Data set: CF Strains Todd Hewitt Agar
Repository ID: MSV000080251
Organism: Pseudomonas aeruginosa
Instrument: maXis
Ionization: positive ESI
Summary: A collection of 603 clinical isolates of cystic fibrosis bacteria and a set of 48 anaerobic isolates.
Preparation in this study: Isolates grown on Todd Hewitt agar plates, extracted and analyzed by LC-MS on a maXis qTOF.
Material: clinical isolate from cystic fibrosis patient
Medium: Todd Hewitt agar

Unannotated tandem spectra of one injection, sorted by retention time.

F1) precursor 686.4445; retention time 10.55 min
over 50% | 683.4412,686.4389
10 to 50% | 87.0422,131.0367,145.0890,175.1379,179.1329,187.1222,191.9250,193.1001,200.1241,200.1522,206.1447,243.1491,258.1664,289.2027,291.2211,295.3506,302.2089,316.2119,319.2060,331.1789,344.9101,408.9308,413.2638,515.0102,519.3683,521.2502,549.4965,647.3690,665.0032,683.3355,683.4982,684.4464,684.6158,684.9436

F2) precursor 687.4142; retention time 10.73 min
over 50% | 687.4124
10 to 50% | 685.4332
up to 10% | 95.0865,115.0790,117.0907,133.0906,175.1349,186.1236,203.1271,213.1210,225.0574,232.2112,233.2120,288.2057,290.1326,311.0853,313.1961,334.1551,349.2760,394.2585,480.5567,481.2369,497.2814,499.2827,549.4775,559.5051,569.3630,593.3799,599.5416,603.4420,617.3953,646.3566,648.2786,681.3054,683.4361,684.3286

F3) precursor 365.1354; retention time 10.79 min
over 50% | 80.9483,135.0792,140.9525,161.0228,163.0801,177.1271,183.1893,184.1668,212.2082,284.2981,295.0194,325.3299,348.1889,363.3136,365.1309
10 to 50% | 194.8998,363.1810,363.3439

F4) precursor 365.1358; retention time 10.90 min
over 50% | 79.0529,121.1037,156.1487,159.0661,166.9231,177.0107,183.1864,184.8854,332.9938,345.3199,347.1695,350.3250
10 to 50% | 121.1649,125.9688,158.9608,180.1133,182.9094,201.8036,251.1367,270.2897,285.8150,363.1544

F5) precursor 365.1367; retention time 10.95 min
over 50% | 107.0854,121.1060,130.1598,158.9635,159.0688,181.0913,183.1812,184.8883,186.1826,209.0722,256.2569,265.0926,285.2644,306.8301,312.0054,319.0571,324.3161,347.7849,349.3188,363.1914
10 to 50% | 111.1197,198.9673,307.1610

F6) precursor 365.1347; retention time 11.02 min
over 50% | 165.0943,181.0884,183.1945,184.1698,284.2961
10 to 50% | 111.0861,304.0886,324.3301,340.1492,365.1308

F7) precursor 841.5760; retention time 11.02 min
over 50% | 87.0454,117.0912,175.1315,200.1234,203.1297,229.1434
10 to 50% | 81.0288,115.0877,120.0080,159.1374,176.1300,186.1282,189.1399,227.1712,233.1764,234.1696,247.8304,251.0296,258.1570,259.1575,261.1615,273.1861,287.1879,319.2144,381.2166,405.2327,435.2915,457.2917,521.3499,617.5206,772.5272,778.9554,815.4877,839.5782,839.6573,841.5688

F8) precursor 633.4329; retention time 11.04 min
over 50% | 633.4283
10 to 50% | 87.0424,94.0755,96.9292,116.0558,132.9871,137.0222,145.0674,169.0487,197.0760,198.9951,209.0834,223.0641,241.0765,253.1759,255.2234,269.2514,287.2552,291.2485,338.9659,465.2457,521.3078,522.3125,534.3709,569.3068,573.5016,577.3607,594.3551,600.4091,630.5887,631.5665
up to 10% | 203.1841,409.1752,425.1360,521.1909,595.4796

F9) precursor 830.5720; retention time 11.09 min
over 50% | 830.5758
10 to 50% | 117.0884,177.1485,222.0828,229.1413,233.1793,239.0994,288.1931,299.0606,303.0188,313.1865,317.2276,339.0983,346.8960,355.0696,431.1173,438.2877,476.2839,504.0351,505.6118,513.3970,515.3718,545.2859,572.4283,574.4182,597.8993,667.5851,692.5092,695.6044,698.3124,747.8752,768.5221,770.5617,773.5619,828.5617,828.7354

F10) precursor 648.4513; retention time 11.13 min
over 50% | 193.0515,211.0587,229.0704,304.1508,363.1755,536.3278,587.4227,648.4508
10 to 50% | 88.0236,115.0936,121.1016,149.0596,149.0936,177.1087,186.1229,190.1234,213.0664,287.1443,358.2014,359.3385,361.1118,369.3559,453.1567,475.3144,492.3343,506.5595,518.3418,535.3329,537.2789,554.3799,588.4484,594.3848,602.7258,620.6562,645.3826,646.9270

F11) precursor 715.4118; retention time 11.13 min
over 50% | 669.4066
10 to 50% | 109.1026,117.0754,120.9616,164.0110,178.0916,207.1364,260.1720,338.1689,396.9940,399.3479,432.2405,443.2832,468.2052,494.2505,498.3604,514.5053,548.7727,549.3503,560.5333,587.5418,591.5057,592.3558,633.3494,647.4200,670.4069,671.3967,713.4170,715.4194
up to 10% | 279.1664,306.9345,311.1632,417.2461,420.8883,474.3525,576.5161

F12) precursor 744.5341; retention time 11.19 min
over 50% | 744.5378
10 to 50% | 116.1179,117.0903,123.1202,137.1060,161.0681,175.1298,176.0672,186.1303,193.1137,195.0016,213.0864,214.1556,244.1664,261.1774,272.1886,379.2433,430.2807,458.2528,475.2770,511.5644,517.5121,617.5106,623.4370,633.4279,649.4338,684.5062,699.4345,700.4301,700.4694,701.4047,702.8677,713.1506,716.7332,728.0068,742.5131

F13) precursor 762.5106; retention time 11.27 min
over 50% | 157.1215,206.1361,762.5048
10 to 50% | 87.0497,99.0842,117.0904,137.9827,158.1223,177.1180,184.0759,200.1213,215.1473,215.1650,229.1432,235.1593,295.8504,311.1910,408.7660,465.3831,487.3310,521.5588,531.5212,534.3528,612.8998,622.3805,632.6988,648.6644,649.4393,704.4713,718.5443,719.4665,758.9991,759.5840,759.8055,760.5940,760.7319

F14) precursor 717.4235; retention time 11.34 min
over 50% | 497.2786
10 to 50% | 151.1175,227.8880,257.2474,273.1868,363.1774,376.2571,421.3370,435.9681,441.2133,442.2165,468.3127,498.2863,499.2616,577.5343,591.4965,605.2937,713.6293,715.5120,717.4178
up to 10% | 99.0783,121.1038,151.1468,164.1431,228.1492,283.2500,404.1852,451.2121,568.6340,642.9208,650.4481,661.3625,674.2631,713.5256,714.4473,714.6262

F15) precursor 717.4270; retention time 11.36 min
over 50% | 497.2813
10 to 50% | 80.9484,117.0926,175.1353,176.0626,195.1403,203.1248,233.1791,241.0922,264.7334,272.2545,294.2825,301.2080,303.8254,309.1292,312.9788,330.7235,335.2507,354.3030,398.3395,427.7802,444.4267,449.3856,452.1544,484.6849,498.2715,528.2498,567.3738,579.5320,592.5016,601.3990,654.3987,659.0908,661.3718,687.3746,717.4195

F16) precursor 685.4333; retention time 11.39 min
over 50% | 685.4377
10 to 50% | 89.0577,105.0745,109.1001,133.0858,149.0445,151.1854,157.1103,164.0025,190.9096,200.1179,205.1065,205.1919,216.9220,226.9519,235.2105,251.0195,316.9962,371.2328,411.1195,486.9353,508.4342,509.2683,523.4704,555.4551,578.7453,611.0785,617.5021,629.3662,647.3975,661.4535,682.3895,683.1375,683.1999,683.4327,683.5826

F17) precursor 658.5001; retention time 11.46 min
over 50% | 656.4857,658.5005
10 to 50% | 225.0724,434.2507,544.3543,546.3718,547.3815,601.4495
up to 10% | 83.9845,117.0967,151.0757,184.0078,184.8949,198.0455,216.8140,225.1143,233.1757,244.0830,256.2437,259.0388,283.2830,315.0037,371.1584,408.2955,419.1968,437.2053,499.5007,500.3897,519.6079,544.4402,545.3442,546.5062,597.5528,620.5215,651.7153,654.9272

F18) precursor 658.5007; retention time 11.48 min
over 50% | 656.4825,658.5001
10 to 50% | 432.2442,544.3613,545.3583,546.3745,547.3730,548.3882
up to 10% | 95.0846,121.1037,132.9917,164.8109,176.0650,189.0551,225.0764,227.0927,229.2071,232.9664,243.0962,265.1149,269.1046,272.9467,297.1948,302.1055,377.2059,389.2541,434.2522,436.7484,438.2911,438.7615,482.3806,489.2993,521.2227,549.3447,549.4709,655.5259

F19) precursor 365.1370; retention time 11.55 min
over 50% | 130.1644,146.0509,172.0787,181.1368,183.1841,184.1754,223.0852,225.0611,322.1218,330.1129,338.3043,362.3484,363.3064
10 to 50% | 162.0614,322.1896

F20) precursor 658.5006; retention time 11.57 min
over 50% | 658.5019
10 to 50% | 546.3728,547.3757,656.4771
up to 10% | 124.0926,132.0374,133.0811,134.9982,153.1302,158.9657,161.0570,189.0768,225.0743,233.1635,255.0835,265.1342,269.1044,357.9337,416.2359,432.2315,434.2474,489.3151,489.3454,503.4895,533.3187,544.0042,547.4491,548.3895,550.0065,594.5243,614.9925,618.4879,646.0482,655.4150,656.4332,656.5692

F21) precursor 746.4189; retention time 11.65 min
over 50% | 702.4023
10 to 50% | 89.0656,158.9644,175.1383,182.0801,195.0015,195.0252,227.0041,228.0915,244.1644,251.0964,290.1271,295.1089,309.1297,346.0379,347.6855,358.2096,371.1889,389.1807,407.3615,457.1824,481.3086,531.8297,545.3655,577.3958,612.2814,645.3943,670.4149,671.3940,671.4344,683.4247,688.5076,703.4109,743.4365,743.4748,744.5407

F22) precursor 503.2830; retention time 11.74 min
over 50% | 503.2797
10 to 50% | 107.9699,132.9875,137.1297,176.0655,211.1559,268.9977,276.0732,317.2067,401.2497,437.1901,457.2655,459.3294,483.4391,501.3820,501.4221
up to 10% | 168.0014,176.0260,201.9708,205.8884,217.0811,243.1155,281.0000,299.1591,338.9705,369.4291,371.1544,399.2372,411.2788,415.2351,459.2888,478.3213,479.2434,486.3501,501.2322,501.3308

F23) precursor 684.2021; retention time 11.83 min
over 50% | 359.0255,429.0865
10 to 50% | 133.0878,147.0661,149.0418,158.1971,160.0552,168.0522,177.1162,201.0754,207.0335,209.0055,219.9070,225.0412,226.0425,227.0181,239.0934,282.0479,285.0023,295.1247,299.0572,299.1304,341.0141,342.9914,343.0365,347.1615,355.0686,360.0230,361.0227,371.1145,417.2694,418.9841,430.0914,431.0845,433.8445,497.4188

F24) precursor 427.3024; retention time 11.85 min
over 50% | 427.3012
10 to 50% | 83.0869,88.0793,157.0764,311.2915,359.2148,369.1640,425.3560
up to 10% | 100.0818,101.0567,102.8692,116.9826,128.1466,134.0988,135.1136,137.1105,138.0548,176.0648,219.2472,227.0869,242.2536,247.0576,272.9923,276.0555,286.9853,288.2631,299.1854,324.3262,326.3268,328.3877,357.1365,381.2509,407.3397,424.4019,424.5045,425.4674

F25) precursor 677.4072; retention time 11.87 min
over 50% | 677.4045
10 to 50% | 117.0881,130.1596,175.1351,179.0697,247.2016,291.2264,324.3357,365.1344,407.2639,495.2586,551.3269,554.3839,607.3969,619.3802,655.5425,675.3519,675.4139,675.5533,675.5999
up to 10% | 215.1604,230.9711,233.1697,271.1793,291.1903,303.2224,309.1322,327.2148,359.0442,362.2796,390.2783,587.4495,608.3718,623.4269,637.4275,675.4960

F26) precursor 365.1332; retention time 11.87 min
over 50% | 95.0827,98.0991,152.1454,158.9633,165.1760,252.1457,268.2997,275.1153,286.7870,324.3156,353.2928,362.2947

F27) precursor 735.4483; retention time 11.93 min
over 50% | 735.4524
10 to 50% | 117.0883,155.1443,157.1016,173.0971,173.1546,187.0134,226.9496,231.1556,261.1584,273.1834,286.1797,288.1927,298.2789,322.1949,322.6962,335.2687,410.2908,416.9414,417.2499,448.9641,482.8613,487.3316,488.3250,516.8434,526.3459,530.3304,657.9987,669.5065,690.4697,711.3262,730.0685,732.5244,733.4835,733.5269,733.6265

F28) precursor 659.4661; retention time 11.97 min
over 50% | 659.4666
10 to 50% | 184.8942,237.0540,242.2827,244.1646,255.2529,265.2098,283.2570,324.2025,343.2776,375.1331,399.2696,453.0352,457.6761,464.3003,474.3086,475.3222,530.3641,603.6893,621.4308,642.5015,652.7031,655.6114,657.5108,657.6316
up to 10% | 135.0034,195.1614,205.1135,270.9415,278.1882,367.0072,430.2931,463.4740,599.4279,604.4759,606.7753

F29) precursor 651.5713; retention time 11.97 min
over 50% | 608.4193
10 to 50% | 115.0879,609.4225,649.5314
up to 10% | 88.0443,107.9721,113.0795,114.0753,121.1019,131.0735,132.9877,135.0006,138.0602,177.1250,226.9517,286.2599,288.1870,369.3149,377.3141,395.1254,395.3229,425.1786,493.5716,499.3830,560.4877,597.5263,606.9319,609.5080,610.4855,630.5327,648.4408,648.5529,648.7462,649.4290,649.4478,651.5690

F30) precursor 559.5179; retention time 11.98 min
over 50% | 559.5139
10 to 50% | 199.1275,357.1464,557.4451,557.5003
up to 10% | 52.9131,135.0026,158.1127,161.0161,187.9774,189.0583,221.1508,226.1273,226.9531,243.2798,259.3278,260.1654,277.8663,282.2744,284.2551,311.2970,313.3314,322.1579,322.9541,327.2229,349.1845,389.2669,400.2270,414.6722,446.7353,473.3301,475.1440,501.3123,515.3723,518.9573,531.5087

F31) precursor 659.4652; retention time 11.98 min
over 50% | 659.4626
10 to 50% | 80.9464,109.1007,117.0928,131.0756,149.1351,175.1330,183.2218,218.9215,275.0568,292.3015,302.0095,314.9977,338.3339,353.6714,385.1790,395.9592,420.3060,424.1458,424.6904,429.2994,459.3016,475.3020,490.2686,499.3513,506.3724,530.1758,572.8142,587.4561,591.3992,621.5058,627.4957,644.5007,652.2504,657.4563,657.5782

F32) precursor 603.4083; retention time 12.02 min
over 50% | 603.4099
10 to 50% | 111.1222,132.9832,152.0825,162.0454,172.9723,175.0387,176.0608,189.9371,198.9648,208.0968,225.1155,226.9536,236.0911,243.9381,311.1223,313.1945,343.2154,343.2411,355.0680,369.2007,377.0655,393.8031,438.8594,469.3796,473.8935,474.3134,484.2534,495.3269,529.3351,542.5430,570.4579,583.5034,600.4969,601.4641,601.5104

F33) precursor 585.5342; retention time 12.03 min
over 50% | 585.5329
10 to 50% | 107.0838,192.0445,229.0038,295.1472,303.9896,307.3575,337.9657,362.2175,403.2125,418.2557,419.2529,474.3129,475.3259,503.2875,530.3708
up to 10% | 90.9784,158.9630,176.1821,188.0298,198.1082,201.1134,255.1549,255.9430,283.2781,317.0872,326.3028,354.3348,362.1783,378.2976,545.4134,582.3903,582.8509,583.3358,583.3892,583.4912

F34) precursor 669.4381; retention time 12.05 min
over 50% | 669.4369
up to 10% | 87.0477,115.0730,158.9661,175.1276,215.1696,225.1088,226.9531,233.1769,244.1610,260.0131,271.0293,312.3006,315.2303,319.0111,364.2848,401.2454,430.9317,436.8656,485.3463,487.3366,532.9758,549.5418,553.1594,553.8375,609.3279,622.4260,627.5349,647.9769,648.0427,650.2916,653.0624,665.9580,666.6300,666.9279,667.1179

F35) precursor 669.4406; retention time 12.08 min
over 50% | 669.4416
10 to 50% | 99.1200,109.0364,148.9385,177.0693,219.1274,224.0039,235.8341,278.9809,301.2104,311.2943,344.7632,402.7923,408.2647,413.2861,458.3010,543.2321,565.3452,607.4408,611.6469,639.2728,664.9023,666.5206,667.5494,667.7786
up to 10% | 176.0708,203.1240,206.9023,221.1774,283.2666,485.9645,500.9786,541.0889,543.1672,547.7543,609.3433

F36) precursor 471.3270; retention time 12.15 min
over 50% | 471.3314
10 to 50% | 89.9042,107.9656,116.0560,138.0529,140.0689,167.1005,171.1074,184.9748,198.9660,288.1795,343.1295,345.1652,425.4891,449.4152,468.5387,469.3851,469.4407
up to 10% | 135.0054,149.0184,153.0961,172.1152,200.9604,206.8876,226.2316,241.1015,287.1714,319.1850,360.1229,404.1454,422.9546,429.2865,450.4651,454.2323,468.4763,468.9412

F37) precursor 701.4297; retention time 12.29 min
over 50% | 701.4269
10 to 50% | 99.0823,135.0019,176.0679,185.8925,188.8067,210.8841,226.9485,236.1575,262.9446,266.9277,311.2965,313.1583,325.1724,343.2253,371.1500,433.1711,437.2768,478.1772,479.4952,487.3364,495.2810,519.4232,559.4373,560.3170,591.3259,645.3594,646.3697,648.3663,648.8828,698.4501,698.5223,698.9261,698.9687,699.4105,699.4657

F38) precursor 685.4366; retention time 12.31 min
over 50% | 685.4347
10 to 50% | 135.0012,149.0626,150.0593,191.9589,227.0044,229.9582,239.0909,244.1679,246.0009,295.9603,302.2104,320.2595,323.2977,343.2264,371.2386,410.9974,427.0666,445.2740,454.9374,468.2367,497.2747,593.5148,598.4018,664.5294,682.5917,683.4260,683.5165
up to 10% | 233.1769,241.8221,242.2891,559.5090,601.2793,647.3716,668.4452,683.7244

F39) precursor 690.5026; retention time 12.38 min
over 50% | 549.5045,577.3745,690.5052
10 to 50% | 95.0484,131.0715,135.0062,148.9415,156.9481,200.9529,238.2344,249.1480,254.0798,323.1339,335.1541,358.7377,362.3199,389.2448,405.3032,429.1815,439.3725,445.4143,465.2595,475.0461,489.3640,545.9897,550.5001,578.3752,579.3723,589.3195,663.8183,672.5746,686.9730,687.4453,687.5468,688.5125,688.6021

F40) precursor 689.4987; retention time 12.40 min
over 50% | 689.4979
10 to 50% | 99.0866,124.0423,131.0395,177.1159,216.9222,261.0855,347.3192,357.0410,392.1912,441.0234,459.2684,481.2876,482.1515,505.3629,521.4792,577.3711,577.4368,578.3698,624.5523,627.5516,637.3905,684.0154,685.4241,686.4426,687.1959,687.5447
up to 10% | 134.9996,192.1462,242.2860,371.1895,507.5685,550.4711,559.4861,673.6927,686.5811
